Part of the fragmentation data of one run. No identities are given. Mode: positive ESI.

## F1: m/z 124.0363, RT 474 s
83.0624|23.6,
93.9582|15.1,
124.0355|100.0

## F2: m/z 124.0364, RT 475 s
83.0611|10.0,
107.0630|8.7,
124.0375|100.0

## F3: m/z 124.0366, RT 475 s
79.0201|19.2,
124.0366|100.0

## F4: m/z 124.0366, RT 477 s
115.9667|16.8,
124.0376|100.0

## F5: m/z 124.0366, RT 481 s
81.0706|21.7,
83.0610|15.8,
124.0385|100.0

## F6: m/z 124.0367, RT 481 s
83.0600|13.3,
83.0797|4.9,
124.0389|100.0

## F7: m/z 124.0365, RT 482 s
83.0564|40.4,
84.0552|23.4,
97.0070|35.1,
124.0341|100.0

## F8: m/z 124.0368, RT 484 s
83.0492|33.3,
95.0801|14.7,
122.0203|29.4,
124.0396|100.0

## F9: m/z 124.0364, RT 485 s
88.0037|78.6,
106.0109|31.0,
124.0387|100.0

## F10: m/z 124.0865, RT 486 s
109.0119|5.7,
124.0864|100.0

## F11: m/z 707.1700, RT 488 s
175.1293|3.4,
223.0646|6.4,
224.0637|7.3,
225.0412|11.6,
226.0413|5.5,
267.1375|4.2,
267.9957|4.7,
271.9752|4.3,
284.0281|4.7,
285.0111|4.4,
286.0060|4.5,
287.0103|8.6,
297.0743|4.3,
299.0599|11.9,
301.0536|4.7,
308.2930|5.6,
343.0170|3.5,
356.0685|5.0,
357.0759|7.5,
359.0237|5.2,
360.0254|5.1,
361.0290|5.3,
371.0970|13.5,
372.1003|14.3,
373.1040|12.7,
374.1018|8.3,
414.2995|3.5,
429.0872|3.9,
430.1003|12.7,
431.0820|6.6,
445.1136|5.6,
446.1161|3.8,
447.1190|9.1,
579.9901|6.7,
705.4594|3.9,
707.1692|100.0

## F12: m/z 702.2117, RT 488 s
91.0550|15.3,
97.1038|10.6,
149.0195|10.6,
167.0539|42.7,
207.0331|21.8,
209.0157|9.7,
223.0644|52.6,
223.1126|10.3,
225.0433|63.9,
226.0411|24.3,
227.0453|16.5,
266.9956|12.5,
268.9746|13.1,
281.0467|16.5,
283.0266|10.9,
285.0100|43.6,
285.9779|13.4,
297.0816|34.0,
299.0603|51.4,
300.0565|19.9,
341.0177|15.0,
355.0758|37.7,
356.0782|12.8,
357.0559|15.3,
359.0366|11.8,
371.1044|100.0,
372.1008|19.3,
373.1014|30.5,
429.0893|43.9,
430.1088|19.9,
431.0969|14.0,
437.3583|11.2,
445.1160|22.7,
447.1255|17.4,
573.2744|10.0,
581.4617|11.5

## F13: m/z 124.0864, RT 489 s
123.0821|19.5,
124.0362|17.9,
124.0883|100.0,
124.1112|5.7

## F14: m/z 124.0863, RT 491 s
83.0586|6.6,
124.0884|100.0

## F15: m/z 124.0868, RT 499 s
83.0587|5.0,
124.0864|100.0

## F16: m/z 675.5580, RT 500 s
83.0835|3.6,
93.0710|4.1,
101.0578|3.7,
119.0894|4.1,
129.0868|3.3,
133.1007|4.9,
135.1162|5.4,
145.0988|3.2,
147.1184|7.0,
149.1335|6.0,
157.0993|4.7,
159.1229|3.5,
161.1301|4.7,
163.1478|3.9,
173.1281|3.7,
181.0896|3.9,
181.1237|3.4,
187.1489|3.3,
203.1310|3.0,
215.1798|4.7,
229.1936|3.1,
265.2516|6.8,
283.2632|20.0,
311.2721|3.5,
339.2620|5.7,
357.2794|100.0,
358.2820|25.2,
654.5560|7.1,
655.5712|4.1

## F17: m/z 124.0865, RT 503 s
123.0773|5.7,
123.0934|15.5,
124.0380|34.3,
124.0856|100.0

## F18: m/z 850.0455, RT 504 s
81.0668|3.3,
123.0409|3.9,
155.1681|3.9,
159.1131|3.6,
185.9537|5.1,
191.1401|3.4,
198.1396|3.0,
212.9086|5.7,
245.9370|11.8,
246.9247|8.2,
247.9377|5.3,
258.9579|3.0,
274.9832|3.9,
275.1217|3.0,
277.2132|4.0,
299.8982|3.3,
299.9194|4.6,
308.9768|3.4,
317.9460|5.5,
319.9290|5.5,
332.9694|3.3,
392.9388|4.5,
442.2562|3.0,
485.2914|3.7,
533.2667|3.1,
553.0152|3.0,
595.4926|3.6,
675.9886|12.8,
721.3624|3.6,
807.9991|100.0,
808.9930|14.2,
848.1281|3.9,
850.0391|8.5

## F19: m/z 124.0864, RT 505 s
83.0627|7.5,
124.0860|100.0

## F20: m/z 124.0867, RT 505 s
123.0510|3.6,
123.0829|15.6,
123.9950|5.8,
124.0382|14.9,
124.0581|2.6,
124.0864|100.0

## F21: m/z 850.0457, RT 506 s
90.0142|11.3,
109.0941|12.7,
119.0484|12.2,
173.9911|14.0,
175.9932|14.5,
199.1512|14.9,
218.9762|13.6,
225.9347|13.6,
228.9148|11.3,
244.9391|12.7,
245.9334|29.9,
246.9209|33.5,
247.1449|12.7,
248.9158|24.0,
255.1872|16.7,
267.1792|12.2,
276.9633|11.3,
280.1794|10.9,
299.9248|15.4,
302.1348|16.3,
319.9306|14.5,
319.9581|16.7,
339.9511|13.6,
359.9477|10.9,
387.2102|15.4,
399.2015|11.3,
403.9393|10.9,
464.3947|11.3,
480.0064|12.7,
563.9645|13.1,
568.9853|12.2,
675.9837|28.5,
676.8107|12.2,
676.9901|11.8,
808.0024|100.0,
809.0294|17.7

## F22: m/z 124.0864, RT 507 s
124.0355|12.4,
124.0860|100.0

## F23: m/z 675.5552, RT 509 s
81.0685|3.1,
135.1147|3.6,
147.1150|5.6,
149.1302|4.4,
163.1467|3.3,
215.1825|3.0,
247.2438|3.6,
265.2533|6.2,
283.2630|18.6,
284.2663|3.5,
311.2751|3.2,
339.2682|11.7,
357.2787|100.0,
358.2823|21.1,
359.2862|4.6,
375.2867|5.4

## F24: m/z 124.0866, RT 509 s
123.0881|10.6,
124.0376|10.4,
124.0867|100.0

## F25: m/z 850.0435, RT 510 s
107.0809|6.8,
109.0885|5.6,
121.0617|8.5,
173.9978|5.6,
183.9552|10.6,
200.9402|5.6,
220.9541|8.0,
239.1200|13.9,
240.9451|5.9,
245.9368|10.4,
246.9188|30.6,
247.9090|7.3,
250.1573|7.3,
251.1033|6.8,
299.9243|20.2,
313.2817|5.6,
319.9308|9.9,
320.1538|5.6,
321.0906|7.1,
322.2068|5.6,
328.9644|5.6,
357.1439|7.1,
363.2822|5.9,
404.3647|5.6,
414.2985|10.1,
429.9527|8.7,
461.2697|6.4,
481.0111|5.9,
563.9789|13.6,
583.9643|7.3,
675.9776|7.8,
693.9873|11.1,
808.0015|100.0,
808.4540|6.6,
809.0038|6.1,
831.5473|7.1

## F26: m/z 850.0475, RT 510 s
112.0843|3.7,
122.0793|3.1,
124.0841|3.1,
183.9742|3.6,
207.1181|3.0,
238.9468|3.1,
245.9437|8.0,
246.9169|7.8,
247.9309|3.2,
256.9594|3.0,
319.9307|4.2,
337.1652|3.2,
348.9582|3.9,
471.9359|4.7,
563.9564|3.0,
636.9415|3.1,
675.9775|15.1,
789.5896|3.4,
807.9947|100.0,
808.9996|19.4,
810.0278|4.1,
847.3943|3.4,
850.0471|4.4

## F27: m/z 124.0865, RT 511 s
74.9374|4.4,
84.0567|5.1,
106.0716|5.9,
124.0851|100.0

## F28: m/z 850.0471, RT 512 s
99.0783|3.2,
151.0027|5.5,
183.9747|3.2,
205.0360|3.1,
212.9142|7.1,
222.1344|3.4,
228.9157|3.2,
230.9298|3.1,
245.9357|7.3,
246.9172|3.5,
291.1900|3.3,
299.2615|3.1,
299.9228|3.1,
319.9375|5.0,
371.9637|3.3,
563.9610|3.6,
675.9925|4.4,
695.9941|5.3,
801.5924|3.1,
808.0012|100.0,
809.0010|23.0,
847.6007|3.2,
850.0502|16.4

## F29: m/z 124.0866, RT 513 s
83.0605|4.6,
124.0867|100.0

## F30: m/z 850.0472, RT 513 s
179.0737|3.0,
182.9579|3.9,
215.8913|3.2,
223.0883|3.0,
243.9397|5.9,
245.9375|13.0,
246.9228|3.2,
270.0585|4.0,
286.1377|3.4,
288.9438|3.9,
321.1328|3.0,
324.9372|3.2,
339.9380|3.1,
432.2189|4.1,
446.3675|3.5,
473.3687|3.2,
583.9667|3.2,
655.9757|4.0,
673.3593|3.9,
675.9691|7.4,
676.9796|4.1,
808.0019|100.0,
809.0001|10.2,
846.6443|3.9,
847.6182|5.4

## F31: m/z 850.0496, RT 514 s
90.0179|4.8,
108.0859|4.4,
131.9842|4.1,
156.9510|3.3,
165.1619|3.8,
175.9853|8.7,
184.0686|4.1,
185.0819|3.3,
195.1047|4.1,
227.9228|3.8,
228.9190|3.3,
229.0692|3.3,
233.9818|4.8,
245.9393|5.7,
246.9253|8.1,
258.9313|3.6,
263.1556|4.1,
277.2266|4.5,
282.0340|4.1,
330.9619|3.7,
364.9383|4.1,
365.3441|3.6,
377.2202|3.7,
425.1414|3.7,
451.9548|6.7,
472.9784|4.4,
543.9794|8.1,
563.9538|4.2,
583.9770|4.2,
675.9944|8.2,
808.0055|100.0,
809.0007|27.6,
810.0074|4.9,
815.9285|4.6,
831.6429|4.5,
846.5838|3.6

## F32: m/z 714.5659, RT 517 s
76.0407|3.1,
81.0684|3.4,
119.0851|3.9,
149.1310|5.7,
161.1299|6.6,
175.1488|3.4,
185.1335|3.1,
203.1774|3.4,
229.1606|3.1,
284.2953|3.1,
321.2597|5.3,
339.2724|6.7,
414.3012|100.0,
415.3044|33.3,
416.3141|9.6,
417.3165|3.3,
430.2900|5.2,
556.5333|12.3,
557.5314|3.4,
711.5847|4.4

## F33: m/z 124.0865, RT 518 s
107.0543|1.5,
124.0860|100.0

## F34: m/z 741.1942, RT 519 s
91.0593|18.2,
147.0671|24.0,
149.0444|49.0,
150.0461|18.2,
167.0544|67.9,
221.0822|12.2,
225.0218|12.8,
225.0463|55.8,
227.0183|16.2,
230.1463|11.2,
239.0923|43.9,
266.9951|20.6,
281.0466|23.6,
283.0324|29.4,
285.0146|22.3,
299.0651|100.0,
300.0582|55.4,
301.0515|15.2,
302.0535|18.9,
326.9664|16.2,
329.1497|11.2,
344.0302|13.2,
344.9755|37.2,
346.9694|14.2,
355.0683|32.1,
359.0170|25.7,
415.0326|38.5,
415.0817|13.9,
417.0377|14.9,
429.0885|64.8,
430.0941|19.3,
431.1033|12.8,
503.1038|49.7,
504.1008|16.6,
519.0640|12.5,
737.5739|16.9

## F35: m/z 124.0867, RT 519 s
123.0725|2.9,
123.0912|16.5,
124.0352|10.6,
124.0563|3.5,
124.0861|100.0

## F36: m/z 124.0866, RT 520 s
107.0485|2.1,
124.0862|100.0

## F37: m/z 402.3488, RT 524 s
99.1156|0.5,
101.0558|0.5,
108.0564|0.5,
109.0652|1.4,
109.1002|0.5,
115.0637|0.7,
121.0645|2.1,
121.1044|0.7,
125.0958|1.2,
136.0508|2.4,
137.0597|14.7,
138.0663|2.8,
139.0416|0.6,
149.0598|1.1,
150.0716|1.7,
159.0760|0.6,
163.0772|1.5,
164.0751|1.1,
165.1295|0.6,
177.0474|0.5,
177.0913|13.1,
178.0977|1.6,
180.1140|0.6,
191.1082|1.5,
195.1174|0.6,
206.1526|0.7,
253.1902|0.6,
272.1546|0.5,
277.2177|0.5,
341.0314|0.6,
344.0580|0.7,
346.2877|0.7,
359.2862|0.8,
399.9424|0.5,
400.2635|0.5,
402.3506|100.0

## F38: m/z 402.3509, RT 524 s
79.0507|0.6,
81.0730|0.7,
83.0464|0.6,
98.9810|0.6,
99.0788|0.6,
107.0469|1.1,
109.0637|1.4,
121.0643|2.5,
136.0494|3.1,
137.0599|14.2,
138.0701|3.0,
138.0997|0.6,
149.0596|1.9,
150.0701|0.7,
151.0357|0.8,
151.0730|0.7,
157.0977|0.9,
163.0731|0.6,
169.1400|0.6,
171.1044|0.7,
177.0517|0.8,
177.0923|10.5,
178.0993|0.7,
191.1064|0.8,
192.1137|2.1,
200.1130|0.6,
211.1013|0.6,
221.1053|0.6,
230.1651|0.9,
246.0864|0.6,
279.2163|0.6,
301.1768|0.6,
304.1552|0.6,
356.7050|0.6,
367.3379|0.6,
402.3488|100.0

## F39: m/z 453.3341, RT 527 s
81.0671|5.5,
85.0659|4.3,
109.1004|5.3,
121.0994|4.5,
157.0849|3.5,
158.1340|6.3,
186.9956|4.3,
187.0370|100.0,
188.0415|14.0,
205.0257|4.3,
205.0485|3.5,
211.1265|4.9,
223.0528|6.3,
228.0647|3.9,
241.1401|4.3,
295.1497|3.1,
341.1877|4.1,
399.3385|4.5,
407.3498|4.3,
419.0362|9.0,
450.4022|6.1,
451.2414|5.9,
453.3378|81.3

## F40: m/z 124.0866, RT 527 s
83.0627|10.0,
124.0871|100.0
